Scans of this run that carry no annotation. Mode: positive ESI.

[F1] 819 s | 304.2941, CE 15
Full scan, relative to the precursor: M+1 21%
52.0004;28
58.0660;15
75.8941;30
91.0527;280
107.0492;23
113.1062;26
127.0176;19
135.0745;42
141.0564;25
150.0034;20
158.1339;26
172.0135;15
212.2335;505
213.2342;97
215.9345;17
218.0857;17
221.0519;16
225.1026;26
228.0414;47
247.8696;16
264.0638;16
269.9880;20
291.2338;16
296.9274;34
304.2940;1000

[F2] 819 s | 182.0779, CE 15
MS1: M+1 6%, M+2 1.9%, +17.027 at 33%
53.0269;759
89.9345;241
95.0839;333
106.0622;299
109.0642;276
125.0962;552
126.0854;356
128.0616;494
137.0565;207
154.0869;437
158.9685;1000
168.0469;494

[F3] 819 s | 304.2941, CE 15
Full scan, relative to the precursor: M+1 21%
91.0529;231
92.0478;26
92.0578;27
128.0583;21
189.0880;24
212.2335;657
262.1238;22
290.7681;23
304.2955;1000

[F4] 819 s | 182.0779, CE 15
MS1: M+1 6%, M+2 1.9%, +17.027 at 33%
65.0362;520
81.0910;247
82.0611;221
83.0806;455
106.0633;662
154.0825;1000
155.0895;247
168.0446;195
169.0160;442

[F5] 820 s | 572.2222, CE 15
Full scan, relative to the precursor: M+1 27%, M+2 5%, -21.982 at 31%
86.1201;98
117.0000;95
129.0471;65
186.0922;200
191.0615;98
205.1039;80
284.1237;83
341.1423;62
358.1407;64
395.8180;65
402.1581;60
407.1732;83
407.8187;85
411.8669;61
426.7476;62
462.5227;92
491.1768;65
504.4427;84
510.6600;62
514.1821;74
518.9756;86
521.8174;68
531.8857;76
538.9678;64
554.2139;174
566.2217;67
567.7085;64
572.2203;1000

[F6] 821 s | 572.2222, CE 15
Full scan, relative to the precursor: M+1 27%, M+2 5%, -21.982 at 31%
144.0757;63
209.1083;102
219.0942;73
230.9377;60
233.0887;65
234.0724;83
258.9032;94
294.0979;126
313.9130;59
323.1480;112
397.7052;129
402.1315;97
411.9987;108
414.4959;127
452.9181;140
456.2964;111
497.6697;79
507.9189;87
513.1833;113
514.9437;80
515.8683;80
525.8868;168
526.8828;138
530.7014;81
533.2123;74
547.7416;60
564.1519;113
572.2236;1000

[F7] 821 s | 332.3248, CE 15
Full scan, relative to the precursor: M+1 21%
91.0529;260
92.0574;36
240.2637;566
241.2679;112
332.3242;1000

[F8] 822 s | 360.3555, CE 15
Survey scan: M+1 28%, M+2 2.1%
91.0529;175
92.0553;63
93.0679;27
107.0854;20
149.0774;36
153.0888;62
163.0723;90
175.0754;27
187.1046;37
192.8639;87
213.1014;25
216.8065;21
242.9209;42
254.0380;25
257.2349;73
268.2944;634
269.2924;86
277.1312;21
304.1257;20
332.1864;23
334.9699;20
342.1365;22
360.3553;1000

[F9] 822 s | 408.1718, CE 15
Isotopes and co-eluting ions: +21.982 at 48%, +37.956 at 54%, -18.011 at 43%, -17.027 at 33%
93.0681;128
93.0717;155
107.0827;174
135.0774;310
136.0849;91
145.0612;82
152.1036;144
163.0712;190
164.1034;106
166.0891;106
180.0998;1000
187.0154;84
190.0828;143
191.0670;91
208.0953;384
209.0982;133
214.0829;128
226.1210;97
235.1027;122
241.0490;102
253.1113;427
254.1195;106
268.9351;121
294.0752;99
316.1185;96
328.1155;207
356.1078;327
356.9363;164

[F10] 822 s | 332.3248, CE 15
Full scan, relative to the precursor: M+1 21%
91.0531;235
92.0565;18
240.2645;488
241.2686;90
332.3252;1000

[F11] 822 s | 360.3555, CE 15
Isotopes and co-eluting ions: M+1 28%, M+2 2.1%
91.0507;33
91.0545;119
108.0784;14
134.0594;20
136.1091;35
137.0974;26
141.0589;15
151.0732;18
177.0961;19
206.0781;16
226.1032;31
244.9664;32
268.2943;461
269.3017;73
282.8433;18
297.9161;18
303.1162;36
360.3554;1000

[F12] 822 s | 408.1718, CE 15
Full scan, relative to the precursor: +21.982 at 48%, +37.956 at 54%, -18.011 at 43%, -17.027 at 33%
89.0343;59
95.0827;134
107.0844;95
117.0700;82
135.0757;63
135.0807;252
138.0572;82
145.0618;75
148.0814;65
162.0876;177
163.0721;190
167.0658;79
174.0871;62
180.0975;1000
181.1036;117
208.0885;220
208.0947;324
225.1197;118
225.1258;139
235.1048;90
236.0888;94
237.0936;144
250.0488;89
253.1133;347
254.0972;90
333.1287;76
339.1032;81
390.3118;99

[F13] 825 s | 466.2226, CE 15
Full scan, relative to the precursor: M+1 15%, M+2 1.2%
148.9767;335
150.1557;329
174.0583;588
219.0975;272
243.0922;405
245.0925;481
253.1154;829
255.1016;646
259.8711;304
270.1469;310
271.8624;304
277.9283;310
304.8835;329
305.7103;297
314.1176;285
330.1410;392
340.9393;316
354.6503;335
360.1140;335
369.1158;532
381.2688;279
383.1933;538
414.4415;684
417.0137;342
421.1793;285
428.6717;1000
435.2737;595
445.0180;279

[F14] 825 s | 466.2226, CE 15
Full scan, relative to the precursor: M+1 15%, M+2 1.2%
91.0506;304
119.0818;441
174.0611;363
180.1012;543
191.9859;1000
209.0234;294
221.1157;333
224.1275;294
291.1144;520
303.1434;461
305.2099;323
325.0445;314
340.6574;686
359.7694;402
367.1189;333
373.1366;323
378.2456;480
389.2357;657
407.1351;873
411.8171;804
413.2714;441
423.1464;353
429.0291;402
430.7030;471
433.2563;853
442.5067;549
452.1804;363
453.1479;500

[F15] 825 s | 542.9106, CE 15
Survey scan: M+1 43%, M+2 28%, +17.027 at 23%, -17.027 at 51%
51.9559;348
73.0650;467
146.0672;355
149.8423;385
162.1778;1000
192.1114;370
196.9785;452
207.9456;467
215.1575;533
233.9843;348
277.7572;622
305.0964;437
318.3763;748
342.2245;341
350.7878;348
411.1537;504
419.6615;348
421.6691;578
432.1866;526
443.7449;422
460.5006;348
464.3463;771
469.3599;481
487.7969;548
510.6690;585
518.5757;400
529.9872;548
533.1583;415

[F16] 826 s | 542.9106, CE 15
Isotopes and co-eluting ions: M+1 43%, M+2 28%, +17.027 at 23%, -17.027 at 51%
79.0529;383
157.0938;421
164.9224;1000
165.0910;477
198.0151;393
206.9953;458
239.8635;355
259.0664;393
288.1026;430
299.0240;514
299.1089;346
300.9075;645
329.1661;720
344.1529;393
356.8286;346
368.8625;580
382.8418;374
408.1561;374
413.4864;411
463.1892;878
470.8537;346
478.6588;720
512.8725;645
517.5401;645
525.1776;383
526.8873;542
529.8792;486
538.7032;374

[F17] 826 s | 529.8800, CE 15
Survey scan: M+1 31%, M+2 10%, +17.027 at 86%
62.9112;367
112.1090;461
151.0253;367
165.9767;375
181.0945;586
183.9239;438
225.0643;398
241.0582;430
260.1224;1000
263.0997;523
272.1870;445
282.7168;766
298.0995;406
301.1720;367
316.1165;594
325.8605;609
381.4178;867
383.1539;398
413.9406;398
420.2437;406
433.2320;414
458.5428;500
461.1693;562
482.0047;680
483.4636;797
496.1935;375
507.3802;391
521.6329;555

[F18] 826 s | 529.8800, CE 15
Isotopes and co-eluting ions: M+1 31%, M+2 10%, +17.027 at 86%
200.0385;504
215.7735;451
246.1133;483
270.1047;526
285.1417;418
323.0182;429
333.1385;633
361.1380;451
361.2285;504
362.1209;697
378.1651;440
380.1568;526
400.1530;697
412.2120;472
414.0213;451
426.6695;880
434.3286;429
446.1679;633
461.1747;998
463.4703;493
471.1148;665
472.8752;451
480.7733;783
495.0553;611
500.2611;826
503.6667;504
515.1990;1000
527.7056;579

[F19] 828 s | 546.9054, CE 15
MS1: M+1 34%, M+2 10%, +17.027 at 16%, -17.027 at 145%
106.0771;1000
169.8614;243
198.0874;235
214.1210;299
215.0883;235
216.8887;299
222.7947;243
298.3676;335
303.9925;414
305.1420;312
312.0670;235
321.8788;263
333.1339;282
341.0126;438
343.1207;371
361.1314;346
402.2266;283
405.6686;287
418.8322;283
441.6793;657
442.0445;331
447.5003;371
455.9230;271
472.5208;363
494.5960;395
498.1867;287
515.2171;298
515.3337;454

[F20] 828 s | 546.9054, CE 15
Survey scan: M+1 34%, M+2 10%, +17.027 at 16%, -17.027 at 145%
185.0423;362
258.2337;441
261.9607;324
270.1078;330
284.9118;362
288.1205;412
328.8939;356
332.1510;346
333.1434;362
334.8055;335
350.1076;399
360.1472;510
373.2643;303
378.1555;1000
394.6603;611
396.1382;362
431.8315;372
435.9642;330
456.5156;298
475.0982;377
475.1824;415
488.8684;345
496.1058;298
498.5361;330
515.2081;457
527.4661;314
529.1904;351
530.2245;356

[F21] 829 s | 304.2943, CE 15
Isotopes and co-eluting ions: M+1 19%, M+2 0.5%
90.8796;21
91.0534;507
105.9887;19
112.9833;19
125.9746;52
133.0740;26
154.0841;17
160.1058;25
172.1002;23
177.0145;34
177.0903;18
198.9188;16
212.2332;531
213.2377;168
213.2421;54
223.9650;28
223.9872;21
238.1314;21
248.0337;29
264.9197;18
294.7242;30
304.2936;1000

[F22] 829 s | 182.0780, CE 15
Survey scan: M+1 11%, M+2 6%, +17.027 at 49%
83.9559;351
89.1123;258
97.0687;227
98.0589;155
106.0663;1000
108.0806;268
126.0530;155
147.9580;361
148.0351;433
149.1047;144
153.0665;227
155.0775;165
166.1045;278
167.0619;258

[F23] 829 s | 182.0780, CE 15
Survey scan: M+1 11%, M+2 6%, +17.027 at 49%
121.0770;630
146.0117;348
150.0362;1000
152.0607;457
157.0270;783
165.1068;457
170.0572;435

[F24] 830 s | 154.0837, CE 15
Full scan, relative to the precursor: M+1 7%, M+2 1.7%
51.9162;875
52.0265;244
67.0805;183
69.9601;321
72.1016;443
73.1008;634
81.0100;1000
85.0018;145
86.9353;305
91.8861;267
93.9429;136
106.0898;191
113.9804;228
120.9534;168
128.1223;107
135.9044;206
143.0328;405
149.1914;197
149.8431;115
154.0852;214

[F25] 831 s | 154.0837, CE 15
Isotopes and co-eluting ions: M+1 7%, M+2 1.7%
71.0663;1000
83.0842;432
104.9162;591
139.8299;614

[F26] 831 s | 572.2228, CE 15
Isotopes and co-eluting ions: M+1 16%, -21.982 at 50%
170.8333;76
199.8520;76
213.0901;98
220.0847;76
257.8563;71
258.7131;66
269.1239;69
277.1092;74
291.2554;84
318.9086;70
363.7563;71
364.6543;69
379.8646;73
391.3345;111
413.1049;90
436.1859;161
439.1976;115
444.3428;109
460.8753;144
471.6863;82
475.1270;94
475.8618;110
504.1780;249
521.6012;79
533.8963;86
545.0419;74
549.2043;80
572.2247;1000

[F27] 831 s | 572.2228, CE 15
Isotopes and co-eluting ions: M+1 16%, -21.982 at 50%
113.0141;44
132.0832;53
173.0423;42
265.0253;59
311.1344;45
326.1251;42
329.1418;44
358.1263;47
361.1169;43
370.1593;67
380.9924;43
391.1744;42
418.1500;80
421.8641;62
434.2066;43
439.1797;146
472.5226;45
475.0376;44
480.1886;52
481.1803;43
483.6514;41
490.7943;44
491.1844;41
500.1788;40
515.7190;89
543.2170;40
556.7117;47
572.2222;1000

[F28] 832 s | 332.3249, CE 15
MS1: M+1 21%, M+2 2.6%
91.0529;190
240.2644;485
241.2673;106
332.3246;1000

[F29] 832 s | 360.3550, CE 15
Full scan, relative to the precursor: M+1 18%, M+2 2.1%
91.0532;211
104.0605;26
128.0421;26
135.0803;43
148.1086;41
150.0925;26
154.0832;47
176.9999;26
178.0719;33
200.1044;31
206.0769;24
224.0941;28
225.1199;25
226.1116;25
227.0359;36
242.0836;33
252.9367;25
268.2951;782
269.2972;201
269.8878;27
274.8054;28
299.2023;24
314.7521;40
360.3555;1000

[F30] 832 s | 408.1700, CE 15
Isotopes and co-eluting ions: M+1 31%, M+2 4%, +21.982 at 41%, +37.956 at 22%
91.0527;244
135.0758;622
135.0805;433
152.1046;339
162.0885;498
163.0732;385
180.0966;854
180.1007;1000
189.0859;272
190.0805;458
203.1163;240
207.1074;281
208.0910;977
208.0963;963
209.0948;484
212.1811;323
213.0897;269
213.7827;261
235.0972;252
253.1126;712
254.1160;390
257.0627;298
286.0733;236
310.1054;252
317.7907;228
327.9285;215
334.0085;269
335.7968;244

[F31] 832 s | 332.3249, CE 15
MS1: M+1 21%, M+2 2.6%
91.0523;221
240.2645;478
241.2664;87
332.3250;1000

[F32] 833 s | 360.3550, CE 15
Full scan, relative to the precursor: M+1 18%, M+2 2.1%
60.9582;23
91.0524;201
91.0760;23
92.0553;37
97.0639;30
105.0674;37
119.0810;29
150.0923;21
163.0754;108
168.0702;56
181.9705;43
203.0501;49
207.0734;21
231.1678;40
234.0904;24
254.2814;22
255.0761;27
255.0840;32
256.2604;36
268.2892;136
268.2957;306
269.2979;113
269.7869;24
276.8859;56
292.1424;36
326.0935;23
339.9491;41
360.3561;1000

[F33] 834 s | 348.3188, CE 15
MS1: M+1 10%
80.0562;254
84.8996;1000
90.0831;554
94.9377;220
107.0442;505
110.0553;277
115.0628;311
127.0501;288
127.8265;378
138.1298;232
160.0734;294
168.1026;260
173.0262;299
198.9129;328
208.1141;328
272.1348;328
278.1281;299
288.2050;282
302.2877;249
303.1170;338
303.9873;311
306.1316;333
311.8969;311
313.2843;463
319.0869;520
327.6542;350
342.9130;220
348.3229;693

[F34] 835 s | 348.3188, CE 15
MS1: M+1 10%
122.0664;297
131.0293;251
167.0814;240
168.1001;856
171.9539;251
184.0128;697
184.0358;261
198.9142;674
204.8502;354
211.1630;228
222.0832;240
226.9250;708
235.2298;251
238.2394;502
240.2680;274
240.9405;251
255.1164;731
256.2548;274
294.1742;331
302.1356;263
308.6758;411
315.8599;297
330.2712;388
335.0704;377
345.0522;308
346.3024;605
348.3142;506
348.3196;1000

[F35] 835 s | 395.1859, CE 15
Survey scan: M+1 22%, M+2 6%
58.8950;396
71.9910;314
79.0082;186
98.0213;232
120.8564;214
137.0601;195
138.0536;186
139.9842;1000
157.9890;318
159.0753;155
177.0148;304
185.1763;382
203.0327;182
205.0788;177
223.9791;182
226.9257;150
255.2002;155
259.2741;150
269.1124;473
291.1096;150
296.2893;509
297.9131;192
304.0941;618
338.3813;218
354.0379;504
363.0231;177
365.4019;255
390.2268;155

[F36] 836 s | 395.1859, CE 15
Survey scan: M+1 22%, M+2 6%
97.0264;388
110.0590;482
138.0561;612
148.1079;365
165.0530;529
171.0464;612
177.1555;682
187.0775;447
232.0892;329
240.1025;435
243.0926;506
248.1005;565
254.1965;471
264.8910;494
268.9162;424
282.1527;977
284.1387;1000
285.1158;647
296.2881;682
299.2595;624
305.1444;341
306.7755;353
312.1133;376
315.1376;365
321.7625;388
363.9081;624
387.6721;447
390.3916;471

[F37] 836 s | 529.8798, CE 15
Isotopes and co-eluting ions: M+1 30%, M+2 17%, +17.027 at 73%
75.1097;532
75.9780;459
78.9595;784
95.0755;811
98.9384;595
142.9322;667
187.1143;1000
218.0838;541
220.7481;567
228.0976;549
232.2492;667
246.0643;775
284.1239;874
284.3488;484
295.0958;541
297.2436;559
307.0285;567
308.1434;559
308.9758;532
361.1266;694
378.2102;514
402.1373;648
414.1594;946
472.1703;478
473.7892;775
495.1893;488
496.6076;739
500.1456;766

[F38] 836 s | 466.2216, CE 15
111.8584;1000
122.0773;150
154.0837;221
158.0856;159
175.1123;173
184.0009;500
189.1378;181
195.1214;155
197.8080;403
208.0934;177
237.0837;217
249.1131;199
261.0868;150
274.0216;142
275.1199;159
279.2234;181
306.7827;203
345.3699;243
349.0963;142
357.1075;234
360.7986;177
363.1393;243
369.6508;270
372.1428;168
374.2202;584
400.7002;159
409.8062;150
421.9194;159

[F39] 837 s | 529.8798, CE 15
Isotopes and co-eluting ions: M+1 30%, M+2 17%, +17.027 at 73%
139.9990;606
155.1080;708
192.0984;423
206.0444;438
263.1196;781
279.0994;540
281.0744;299
305.1330;307
305.1469;827
317.1283;380
342.3329;445
351.1235;343
378.1560;489
395.1881;307
402.6695;643
403.6680;321
440.1710;715
440.4996;409
442.1778;358
447.5181;380
454.1728;1000
457.1362;445
458.1499;496
468.1763;299
481.2027;409
493.3061;365
497.1970;643
508.6906;467

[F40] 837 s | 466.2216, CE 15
97.0633;552
119.1303;577
130.0781;482
132.0824;471
133.0133;376
147.0084;376
181.1003;353
195.1148;341
212.7702;506
215.8614;306
225.0841;847
226.1115;459
237.0770;435
248.0941;329
266.1341;729
277.8483;1000
283.0175;565
284.1663;376
306.0881;871
313.1480;306
323.9933;306
324.2568;435
330.1279;506
346.1176;635
413.1217;329
432.1011;341
433.1546;435
464.1606;753

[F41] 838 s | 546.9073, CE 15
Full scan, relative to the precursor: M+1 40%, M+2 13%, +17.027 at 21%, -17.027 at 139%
81.9411;376
82.9095;512
117.0694;611
131.0816;352
158.2027;537
179.8144;537
224.0982;426
241.0849;321
329.0888;401
333.1311;937
347.6525;352
352.6625;519
358.7599;512
361.1057;364
366.2282;401
378.1593;531
378.4243;444
395.1829;444
409.1690;593
444.6698;1000
474.6983;636
478.1532;457
495.6595;648
498.1810;395
507.7770;383
513.8127;549
535.7544;401
536.9173;444

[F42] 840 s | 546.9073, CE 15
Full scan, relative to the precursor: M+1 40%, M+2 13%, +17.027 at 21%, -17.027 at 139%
78.9826;356
169.0963;337
204.0645;300
204.1361;369
211.0350;500
214.0930;244
241.9226;288
269.1264;281
288.1179;1000
305.1445;262
333.1388;275
346.1445;444
351.3669;256
360.1473;425
366.1638;319
374.1133;262
378.1121;400
378.1673;269
384.0891;288
390.1500;244
423.1509;350
445.2272;394
480.1758;350
481.1752;337
492.8886;281
498.1624;256
515.2037;262
515.2203;262

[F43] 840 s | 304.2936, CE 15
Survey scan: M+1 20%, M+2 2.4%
58.0638;47
66.0919;28
68.9900;48
91.0528;479
100.9751;23
124.0742;58
143.9945;39
172.0744;38
194.1472;37
196.9880;51
212.2334;754
213.2382;162
250.9623;23
273.7732;28
304.2946;1000

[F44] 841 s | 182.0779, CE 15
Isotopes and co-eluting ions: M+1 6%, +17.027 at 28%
77.0362;261
91.0528;594
99.0632;449
106.0646;623
121.1386;261
124.9396;1000
137.1057;783
154.0816;333
168.0443;362

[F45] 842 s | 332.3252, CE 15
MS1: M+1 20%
64.9914;19
66.9688;16
84.0587;18
91.0527;193
211.1422;15
240.2648;499
241.2663;89
332.3246;1000

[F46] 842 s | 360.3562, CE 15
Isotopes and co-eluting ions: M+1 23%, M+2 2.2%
91.0537;166
92.0584;29
125.0587;44
126.0040;21
134.0972;46
135.0792;39
143.0858;21
150.0907;84
154.9811;27
155.0473;24
166.0949;25
177.0650;23
180.0878;51
205.1223;23
235.1393;27
266.0653;23
266.9531;26
267.2514;31
268.2947;643
269.0595;23
269.2990;36
270.3043;21
284.0643;31
287.1062;52
319.1160;23
323.3170;21
326.6940;21
360.3544;1000

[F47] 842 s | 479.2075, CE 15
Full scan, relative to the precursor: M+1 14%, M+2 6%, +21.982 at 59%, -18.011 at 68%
105.0662;127
133.0977;290
153.0731;182
172.9916;155
189.0886;1000
194.0783;146
216.0939;155
217.0833;138
234.1106;563
252.1396;127
262.1048;186
279.1311;166
289.1108;174
294.0752;196
307.1258;523
308.1092;213
308.1289;177
314.0671;141
322.0724;130
339.0922;152
403.1006;135
405.1476;168
409.6526;152
418.4910;221
419.1905;146
427.1393;249
444.1702;133
479.2042;199

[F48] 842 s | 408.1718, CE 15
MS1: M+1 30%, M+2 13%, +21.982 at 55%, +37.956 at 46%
109.0621;82
119.0831;94
121.0634;125
132.0622;90
134.0936;79
135.0789;214
152.1019;109
153.1119;85
162.0887;100
162.2109;88
163.0719;208
166.0779;78
180.0983;1000
188.2316;151
190.0842;116
191.0697;117
205.0304;88
207.1112;76
208.0869;174
208.0935;155
209.0968;181
225.1187;111
241.0528;79
253.1122;249
254.1141;143
265.1086;75
286.0698;75
316.1199;100

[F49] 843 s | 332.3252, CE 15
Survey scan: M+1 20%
91.0530;192
92.0572;14
240.2643;449
241.2675;86
332.3256;1000

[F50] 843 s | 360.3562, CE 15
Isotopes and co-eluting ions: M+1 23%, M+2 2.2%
78.9830;28
79.0530;42
91.0531;84
92.0476;91
94.0722;70
116.0686;44
133.0658;30
147.0755;34
153.0876;25
159.0765;23
177.0904;56
180.1024;81
181.0298;30
181.0848;147
221.1037;26
221.1866;49
226.1005;58
238.0460;36
242.9175;21
255.0633;25
268.2963;554
268.3207;32
269.2996;62
270.3020;26
281.0963;24
327.1022;25
344.1203;37
360.3549;1000

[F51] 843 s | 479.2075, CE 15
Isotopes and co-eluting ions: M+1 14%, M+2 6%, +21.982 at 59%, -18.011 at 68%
83.0489;686
129.0666;390
136.0752;302
145.0954;358
161.0949;654
173.0573;327
184.1010;321
188.1044;421
189.0846;953
189.0894;932
206.1140;616
217.0806;906
218.0856;943
234.1052;384
235.1121;377
251.1307;362
261.1140;610
263.0410;440
278.1216;333
279.1254;654
280.1083;478
285.1306;465
290.0947;836
307.1221;1000
308.1198;390
343.1499;604
367.0906;440
421.8225;503

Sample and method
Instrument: Waters SYNAPT G2-S
